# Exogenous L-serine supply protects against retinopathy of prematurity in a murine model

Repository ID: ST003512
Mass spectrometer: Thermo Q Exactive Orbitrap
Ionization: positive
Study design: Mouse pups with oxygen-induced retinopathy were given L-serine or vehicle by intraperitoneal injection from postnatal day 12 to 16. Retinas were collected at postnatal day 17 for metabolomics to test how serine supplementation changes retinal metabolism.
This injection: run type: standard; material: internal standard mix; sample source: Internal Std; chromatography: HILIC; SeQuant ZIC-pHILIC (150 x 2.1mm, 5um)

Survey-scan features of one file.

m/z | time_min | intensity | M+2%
179.0631 | 23.84 | 6.2e3 | -
299.0188 | 23.84 | 6.1e3 | -
323.0003 | 23.86 | 1.7e4 | -
164.1357 | 23.86 | 7.4e3 | -
105.9535 | 23.91 | 3.8e4 | -
100.0395 | 23.91 | 6.2e3 | -
246.1552 | 23.93 | 6.9e3 | -
187.1434 | 23.93 | 6.1e3 | -
120.0807 | 23.95 | 6.1e3 | -
399.3456 | 23.98 | 6.5e3 | -
111.0805 | 23.98 | 6.3e3 | -
75.0558 | 23.98 | 6.0e3 | -
121.0470 | 24.00 | 6.5e3 | -
78.3571 | 24.07 | 6.9e3 | -
182.1646 | 24.07 | 6.3e3 | -
156.9612 | 24.09 | 6.9e3 | -
298.9292 | 24.09 | 6.6e3 | -
306.0588 | 24.09 | 6.2e3 | -
164.9295 | 24.11 | 1.4e4 | -
74.1084 | 24.14 | 1.4e4 | -
144.1380 | 24.16 | 6.3e3 | -
151.0111 | 24.23 | 9.3e3 | -
324.1462 | 24.23 | 7.1e3 | -
151.1225 | 24.23 | 6.5e3 | -
84.6714 | 24.25 | 7.1e3 | -
144.1016 | 24.28 | 2.2e4 | -
169.1329 | 24.28 | 6.9e3 | -
78.9847 | 24.28 | 6.0e3 | -
187.1434 | 24.30 | 6.4e3 | -
157.1694 | 24.32 | 8.0e3 | -
153.0905 | 24.32 | 6.7e3 | -
122.0078 | 24.35 | 6.7e3 | -
212.1637 | 24.37 | 7.3e3 | -
224.9437 | 24.39 | 8.7e3 | -
226.9980 | 24.39 | 7.2e3 | -
276.1068 | 24.39 | 6.7e3 | -
112.9798 | 24.41 | 2.7e4 | -
213.0757 | 24.41 | 1.1e4 | -
223.0268 | 24.44 | 1.3e4 | -
287.2358 | 24.44 | 6.3e3 | -
202.9619 | 24.44 | 6.2e3 | -
156.1014 | 24.44 | 6.1e3 | -
84.6717 | 24.46 | 6.9e3 | -
247.0212 | 24.48 | 7.2e3 | -
142.0859 | 24.48 | 7.2e3 | -
118.0319 | 24.51 | 6.2e3 | -
380.8569 | 24.53 | 7.1e3 | -
98.0603 | 24.53 | 6.4e3 | -
74.0852 | 24.55 | 1.3e4 | -
324.9203 | 24.58 | 9.4e3 | -
131.1176 | 24.58 | 6.9e3 | -
132.0472 | 24.58 | 6.5e3 | -
365.0472 | 24.60 | 1.2e4 | -
322.8659 | 24.60 | 1.0e4 | -
69.0340 | 24.60 | 7.5e3 | -
145.0136 | 24.62 | 1.9e4 | -
74.1085 | 24.62 | 1.1e4 | -
97.0651 | 24.62 | 6.9e3 | -
78.3568 | 24.64 | 6.2e3 | -
144.9501 | 24.71 | 2.2e4 | -
94.0654 | 24.71 | 8.6e3 | -
203.9549 | 24.71 | 8.0e3 | -
122.0078 | 24.71 | 8.0e3 | -
224.0477 | 24.71 | 6.8e3 | -
321.9117 | 24.74 | 7.0e3 | -
171.9588 | 24.74 | 6.1e3 | -
73.0653 | 24.78 | 6.1e3 | -
439.1408 | 24.81 | 6.3e3 | -
105.9535 | 24.83 | 3.5e4 | -
83.0496 | 24.83 | 7.6e3 | -
139.0498 | 24.83 | 7.1e3 | -
380.8568 | 24.92 | 6.7e3 | -
120.0807 | 24.92 | 6.2e3 | -
105.9536 | 24.94 | 3.6e4 | -
252.1621 | 24.94 | 8.4e3 | -
88.4575 | 24.94 | 6.0e3 | -
169.1330 | 24.97 | 6.4e3 | -
181.1176 | 24.97 | 6.2e3 | -
251.0312 | 24.99 | 7.4e3 | -
78.3569 | 25.06 | 7.0e3 | -
109.0761 | 25.06 | 6.9e3 | -
105.9535 | 25.13 | 3.4e4 | -
172.1690 | 25.13 | 7.2e3 | -
399.3455 | 25.13 | 6.3e3 | -
158.1171 | 25.15 | 6.7e3 | -
132.0473 | 25.15 | 6.6e3 | -
110.0601 | 25.17 | 6.9e3 | -
145.0128 | 25.19 | 2.1e4 | -
74.1084 | 25.19 | 1.2e4 | -
225.1953 | 25.19 | 7.0e3 | -
286.1126 | 25.19 | 6.6e3 | -
195.0869 | 25.19 | 6.3e3 | -
255.9738 | 25.22 | 6.7e3 | -
360.8504 | 25.22 | 6.5e3 | -
176.1469 | 25.26 | 6.1e3 | -
135.1012 | 25.29 | 6.6e3 | -
112.0757 | 25.31 | 7.6e3 | -
420.3176 | 25.31 | 6.7e3 | -
165.1130 | 25.33 | 6.8e3 | -
236.8984 | 25.33 | 6.1e3 | -
299.0187 | 25.35 | 6.5e3 | -
311.2610 | 25.35 | 6.4e3 | -
215.1569 | 25.35 | 6.3e3 | -
164.9200 | 25.38 | 7.1e3 | -
212.9614 | 25.38 | 6.1e3 | -
79.0421 | 25.40 | 6.6e3 | -
145.0137 | 25.47 | 2.1e4 | -
221.8966 | 25.54 | 6.4e3 | -
252.9962 | 25.54 | 6.2e3 | -
241.0045 | 25.54 | 6.1e3 | -
78.3566 | 25.61 | 7.8e3 | -
153.0905 | 25.61 | 6.5e3 | -
243.2058 | 25.61 | 6.1e3 | -
112.0757 | 25.63 | 6.6e3 | -
84.6710 | 25.65 | 6.1e3 | -
382.3149 | 25.68 | 1.3e4 | -
259.1895 | 25.68 | 7.4e3 | -
359.2391 | 25.68 | 7.0e3 | -
152.0814 | 25.68 | 6.4e3 | -
109.0761 | 25.68 | 6.3e3 | -
236.8983 | 25.68 | 6.0e3 | -
146.9482 | 25.70 | 9.6e3 | -
293.1152 | 25.74 | 6.2e3 | -
266.0738 | 25.77 | 6.3e3 | -
88.4575 | 25.77 | 6.1e3 | -
169.1329 | 25.79 | 6.6e3 | -
78.3572 | 25.81 | 6.2e3 | -
218.9835 | 25.81 | 6.0e3 | -
288.2019 | 25.84 | 7.5e3 | -
225.0413 | 25.84 | 6.5e3 | -
172.1690 | 25.84 | 6.3e3 | -
105.9536 | 25.86 | 3.3e4 | -
144.9507 | 25.86 | 1.9e4 | -
90.0553 | 25.86 | 6.3e3 | -
122.0077 | 25.93 | 6.0e3 | -
399.3457 | 25.98 | 6.6e3 | -
182.1646 | 26.00 | 6.1e3 | -
226.0909 | 26.04 | 6.3e3 | -
299.0187 | 26.04 | 6.3e3 | -
276.1067 | 26.07 | 6.1e3 | -
225.1953 | 26.07 | 6.0e3 | -
175.0572 | 26.09 | 6.6e3 | -
124.1119 | 26.09 | 6.4e3 | -
304.2471 | 26.09 | 6.2e3 | -
213.1259 | 26.09 | 6.1e3 | -
252.9962 | 26.14 | 6.5e3 | -
255.9739 | 26.14 | 6.0e3 | -
285.0067 | 26.16 | 6.4e3 | -
107.0856 | 26.23 | 6.0e3 | -
234.9004 | 26.25 | 6.5e3 | -
163.0748 | 26.27 | 7.0e3 | -
212.9614 | 26.27 | 6.5e3 | -
400.8862 | 26.30 | 9.0e3 | -
84.6714 | 26.30 | 6.7e3 | -
105.9536 | 26.32 | 3.3e4 | -
126.0660 | 26.32 | 6.6e3 | -
174.0381 | 26.36 | 6.2e3 | -
225.0413 | 26.44 | 7.5e3 | -
74.1083 | 26.46 | 1.3e4 | -
279.1005 | 26.48 | 6.5e3 | -
115.0866 | 26.53 | 6.4e3 | -
206.0241 | 26.53 | 6.1e3 | -
107.0857 | 26.55 | 7.0e3 | -
95.0607 | 26.60 | 6.9e3 | -
252.9962 | 26.60 | 6.3e3 | -
156.1490 | 26.62 | 6.2e3 | -
164.1358 | 26.64 | 8.6e3 | -
74.0852 | 26.66 | 1.3e4 | -
246.1552 | 26.71 | 7.9e3 | -
135.1012 | 26.71 | 7.5e3 | -
78.3567 | 26.71 | 6.3e3 | -
213.1589 | 26.73 | 7.5e3 | -
988.5235 | 26.73 | 7.2e3 | -
100.0395 | 26.73 | 6.1e3 | -
132.0473 | 26.76 | 6.4e3 | -
247.0212 | 26.76 | 6.0e3 | -
238.9626 | 26.78 | 7.0e3 | -
126.0660 | 26.78 | 6.5e3 | -
109.0761 | 26.78 | 6.0e3 | -
311.2611 | 26.78 | 6.0e3 | -
98.0603 | 26.80 | 6.4e3 | -
81.0703 | 26.83 | 7.5e3 | -
169.1331 | 26.83 | 6.3e3 | -
224.0478 | 26.96 | 6.2e3 | -
243.2059 | 26.96 | 6.2e3 | -
156.1014 | 26.96 | 6.1e3 | -
153.0905 | 26.98 | 6.1e3 | -
321.9118 | 27.01 | 6.6e3 | -
89.9403 | 27.01 | 6.5e3 | -
145.0134 | 27.03 | 1.8e4 | -
250.8908 | 27.03 | 6.6e3 | -
74.1083 | 27.05 | 1.2e4 | -
164.9200 | 27.05 | 7.7e3 | -
124.1119 | 27.05 | 6.3e3 | -
285.0067 | 27.08 | 7.0e3 | -
234.9096 | 27.10 | 7.2e3 | -
255.9739 | 27.10 | 6.0e3 | -
172.1690 | 27.15 | 6.5e3 | -
382.3151 | 27.15 | 6.2e3 | -
78.3566 | 27.19 | 6.7e3 | -
265.0336 | 27.19 | 6.4e3 | -
322.8659 | 27.22 | 6.3e3 | -
212.9614 | 27.24 | 6.0e3 | -
144.9495 | 27.26 | 1.7e4 | -
288.2019 | 27.26 | 6.9e3 | -
380.8570 | 27.26 | 6.7e3 | -
105.9536 | 27.28 | 3.0e4 | -
144.9503 | 27.28 | 1.7e4 | -
146.9476 | 27.28 | 7.9e3 | -
73.0653 | 27.28 | 6.5e3 | -
139.0498 | 27.28 | 6.1e3 | -
74.0855 | 27.31 | 1.1e4 | -
276.1068 | 27.31 | 7.0e3 | -
315.9194 | 27.31 | 6.9e3 | -
259.1895 | 27.31 | 6.1e3 | -
103.9554 | 27.38 | 5.9e4 | -
145.0140 | 27.40 | 1.5e4 | -
74.1087 | 27.40 | 1.2e4 | -
163.0748 | 27.40 | 6.4e3 | -
120.0807 | 27.40 | 6.1e3 | -
314.2678 | 27.42 | 7.0e3 | -
84.6718 | 27.42 | 6.3e3 | -
226.0909 | 27.47 | 6.0e3 | -
251.0312 | 27.51 | 6.8e3 | -
213.1260 | 27.51 | 6.6e3 | -
78.9846 | 27.58 | 6.8e3 | -
103.9554 | 27.60 | 5.8e4 | -
317.9772 | 27.60 | 6.1e3 | -
184.1802 | 27.63 | 6.0e3 | -
316.2835 | 27.67 | 7.2e3 | -
83.0496 | 27.67 | 6.6e3 | -
250.1792 | 27.72 | 6.0e3 | -
121.0470 | 27.79 | 6.1e3 | -
74.1084 | 27.81 | 1.3e4 | -
276.9473 | 27.86 | 6.2e3 | -
84.6717 | 27.88 | 6.4e3 | -
200.0043 | 27.90 | 6.7e3 | -
394.9549 | 27.90 | 6.4e3 | -
238.9627 | 27.90 | 6.3e3 | -
206.0241 | 27.90 | 6.0e3 | -
145.0132 | 27.92 | 1.7e4 | -
353.9040 | 27.97 | 8.3e3 | -
121.0470 | 27.97 | 6.6e3 | -
172.0419 | 27.97 | 6.5e3 | -
118.0319 | 27.97 | 6.1e3 | -
252.9963 | 27.97 | 6.1e3 | -
239.9966 | 27.99 | 7.3e3 | -
219.8985 | 28.02 | 7.5e3 | -
100.0395 | 28.02 | 7.1e3 | -
144.9505 | 28.06 | 1.6e4 | -
288.2020 | 28.08 | 6.3e3 | -
145.0134 | 28.13 | 1.6e4 | -
90.0553 | 28.18 | 6.0e3 | -
324.1462 | 28.20 | 7.1e3 | -
95.0494 | 28.20 | 6.9e3 | -
82.0142 | 28.20 | 6.3e3 | -
279.2308 | 28.20 | 6.1e3 | -
192.1588 | 28.27 | 6.1e3 | -
164.0664 | 28.29 | 6.3e3 | -
121.0471 | 28.31 | 7.2e3 | -
122.0079 | 28.31 | 6.6e3 | -
142.0859 | 28.36 | 6.4e3 | -
151.0112 | 28.36 | 6.4e3 | -
78.3567 | 28.38 | 6.6e3 | -
195.0870 | 28.38 | 6.0e3 | -
164.9200 | 28.43 | 6.6e3 | -
212.9614 | 28.43 | 6.1e3 | -
74.1084 | 28.45 | 1.4e4 | -
187.1435 | 28.50 | 6.1e3 | -
359.2391 | 28.54 | 7.2e3 | -
139.0498 | 28.54 | 7.1e3 | -
173.1280 | 28.54 | 6.0e3 | -
74.0853 | 28.57 | 1.3e4 | -
74.0718 | 28.57 | 7.8e3 | -
239.9966 | 28.66 | 6.2e3 | -
147.0123 | 28.68 | 6.2e3 | -
103.9554 | 28.70 | 5.7e4 | -
200.0043 | 28.70 | 6.0e3 | -
115.0866 | 28.77 | 6.8e3 | -
293.0623 | 28.77 | 6.5e3 | -
296.0447 | 28.79 | 6.4e3 | -
78.3562 | 28.79 | 6.0e3 | -
145.0128 | 28.82 | 1.5e4 | -
242.1045 | 28.84 | 6.9e3 | -
103.9554 | 28.86 | 5.2e4 | -
120.0807 | 28.86 | 7.3e3 | -
126.0660 | 28.91 | 6.6e3 | -
84.6705 | 28.91 | 6.5e3 | -
103.9554 | 28.98 | 5.3e4 | -
246.9369 | 29.02 | 6.0e3 | -
252.9962 | 29.07 | 6.0e3 | -
101.9844 | 29.14 | 6.1e3 | -
160.9008 | 29.16 | 7.9e3 | -
100.0395 | 29.16 | 6.3e3 | -
145.0136 | 29.21 | 1.4e4 | -
74.1086 | 29.21 | 1.3e4 | -
172.1690 | 29.25 | 6.3e3 | -
122.0078 | 29.34 | 7.2e3 | -
111.1169 | 29.37 | 8.0e3 | -
146.1647 | 29.37 | 6.1e3 | -
88.0954 | 29.39 | 7.0e3 | -
144.9508 | 29.46 | 1.2e4 | -
195.0870 | 29.48 | 6.5e3 | -
157.1694 | 29.50 | 6.3e3 | -
84.6718 | 29.50 | 6.3e3 | -
103.9554 | 29.62 | 4.7e4 | -
225.1953 | 29.66 | 6.3e3 | -
259.1895 | 29.78 | 6.2e3 | -
